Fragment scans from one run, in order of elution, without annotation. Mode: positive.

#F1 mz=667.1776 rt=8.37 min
149.0196 21
167.0321 20
225.0246 29
239.0781 27
284.9957 20
341.0072 41
355.0597 29
359.0187 100
360.0198 32
429.0815 25

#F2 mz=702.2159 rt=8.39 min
223.0458 49
225.0261 19
284.9965 30
299.0500 44
355.0600 100
356.0607 31
357.0581 20
359.0187 45
371.0928 26
429.0822 21

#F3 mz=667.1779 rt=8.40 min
167.0309 20
225.0245 30
239.0773 29
284.9956 22
299.0507 20
341.0065 39
355.0599 24
359.0187 100
360.0185 28
361.0179 20

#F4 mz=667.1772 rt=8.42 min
149.0181 30
184.8685 20
239.0790 21
284.9943 24
341.0070 35
355.0592 39
359.0196 100
360.0176 30
429.0852 25
622.0260 21

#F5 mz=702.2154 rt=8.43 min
223.0445 29
225.0255 22
284.9960 30
299.0504 23
341.0055 19
355.0585 100
356.0624 40
359.0191 53
371.0925 30
429.0835 22

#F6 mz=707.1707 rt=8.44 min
157.1095 2
223.0474 1
224.0458 1
299.0482 1
301.0437 2
355.0606 3
356.0598 1
357.0597 2
361.0176 2
707.1711 100

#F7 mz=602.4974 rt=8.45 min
81.0344 1
86.0629 2
104.0762 24
132.0742 12
184.8677 2
252.1301 1
284.8072 2
352.7929 1
599.5016 1
602.4990 100

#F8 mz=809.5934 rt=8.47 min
188.0348 20
206.0461 100
257.2116 42
274.2371 23
294.2649 25
480.2905 45
568.5029 28
791.5832 44
792.5811 44
806.4234 26

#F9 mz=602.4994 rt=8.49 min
104.0759 33
105.0785 2
132.0733 13
133.0792 1
178.0851 6
184.8654 1
234.1253 1
252.1254 1
284.8023 2
602.4991 100

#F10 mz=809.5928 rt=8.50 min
206.0463 100
257.2109 50
274.2374 32
294.2691 24
390.3297 18
480.2935 33
568.5080 18
791.5741 37
792.5850 23
809.5920 18

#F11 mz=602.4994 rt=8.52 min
80.9122 1
104.0760 32
105.0796 2
132.0739 16
178.0849 6
184.8654 1
252.1260 2
284.8008 2
318.2260 1
602.4982 100

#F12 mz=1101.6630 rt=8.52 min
313.2619 1
314.2680 1
337.2656 1
338.2629 1
576.4990 1
821.4130 1
822.4326 1
845.4188 1
934.1883 1
1101.6635 100

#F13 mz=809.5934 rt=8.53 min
206.0470 100
257.2115 51
274.2400 19
294.2653 26
390.3288 17
408.3400 17
480.2910 39
568.5063 31
791.5805 39
792.5803 21

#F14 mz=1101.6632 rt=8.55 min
313.2592 2
314.2667 1
337.2617 1
338.2669 1
576.5060 1
821.4211 3
822.4195 1
845.4160 1
1101.6643 100

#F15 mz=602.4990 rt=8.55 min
104.0757 32
105.0791 2
132.0741 10
178.0852 5
184.8662 2
284.8013 1
318.2217 1
599.4993 1
600.5104 1
602.4989 100

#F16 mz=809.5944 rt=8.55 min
206.0464 100
257.2109 45
274.2386 26
294.2658 30
480.2911 28
550.4982 16
568.5078 32
791.5810 31
792.5860 28
809.5927 15

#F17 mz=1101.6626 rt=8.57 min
171.0788 1
313.2625 2
314.2675 1
339.2633 1
566.4162 1
576.5048 1
821.4205 4
822.4232 1
845.4274 1
1101.6631 100

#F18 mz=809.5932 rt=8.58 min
179.1594 22
206.0464 100
257.2105 51
274.2393 28
294.2643 25
390.3315 19
480.2905 23
568.5090 23
791.5839 33
792.5819 23

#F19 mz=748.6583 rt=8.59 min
154.0976 47
155.1010 6
171.1265 100
172.1280 8
216.9028 4
418.3609 7
435.3885 42
436.3922 22
437.3954 5
521.4209 4

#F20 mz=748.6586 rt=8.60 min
154.0977 58
155.1033 8
171.1260 100
172.1292 10
284.8040 3
418.3562 7
419.3629 4
435.3891 43
436.3946 15
521.4127 3

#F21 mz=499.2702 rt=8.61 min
158.9381 3
162.8829 3
184.8667 19
226.9327 3
252.8621 7
284.8007 9
285.8002 3
497.2791 4
497.3788 3
499.2709 100

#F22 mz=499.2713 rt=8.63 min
90.9430 2
107.9381 3
158.9412 4
184.8661 11
226.8589 2
226.9322 2
284.8004 6
346.7782 2
357.1967 2
499.2720 100

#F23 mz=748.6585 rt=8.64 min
154.0984 40
155.1015 4
171.1259 100
172.1287 11
284.7992 3
352.7920 2
418.3618 7
435.3877 45
436.3932 16
521.4142 4

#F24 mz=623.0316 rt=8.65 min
393.9640 21
413.9704 15
415.9645 11
455.9814 19
475.9897 20
477.9858 35
540.0038 92
541.0065 10
558.0153 33
623.0310 100

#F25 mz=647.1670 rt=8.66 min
237.0619 5
239.0609 4
286.9927 2
299.0490 3
300.0486 2
355.0597 3
356.0640 4
357.0582 6
358.0576 2
647.1664 100

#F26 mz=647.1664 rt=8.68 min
184.8681 4
237.0624 5
239.0588 5
240.0615 3
286.9935 3
299.0474 3
355.0618 6
356.0616 4
357.0599 7
647.1656 100

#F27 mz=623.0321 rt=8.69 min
393.9627 18
413.9668 8
415.9660 11
455.9807 15
475.9864 17
477.9846 33
540.0034 86
541.0067 12
558.0148 26
623.0317 100

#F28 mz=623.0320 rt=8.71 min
331.9427 8
393.9627 22
413.9689 13
415.9658 12
455.9822 18
475.9899 20
477.9848 32
540.0031 86
558.0143 28
623.0308 100

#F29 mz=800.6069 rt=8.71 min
104.0760 16
132.0737 6
194.9819 1
226.9374 2
284.8032 2
302.8096 1
342.7617 1
344.7622 1
472.3565 1
800.6081 100

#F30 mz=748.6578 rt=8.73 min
142.1351 3
154.0970 52
155.0964 5
171.1261 100
172.1278 6
284.7997 5
418.3628 6
435.3889 53
436.3913 14
437.3925 4

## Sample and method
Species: Cyanobacteria
MS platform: maXis
Study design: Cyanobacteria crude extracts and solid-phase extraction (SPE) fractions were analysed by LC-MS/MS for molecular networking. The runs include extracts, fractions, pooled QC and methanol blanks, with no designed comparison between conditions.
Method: C18 reversed phase, ESI, maXis Q-TOF
Project: Cyanobacteria extracts and fractions - LC-MSMS
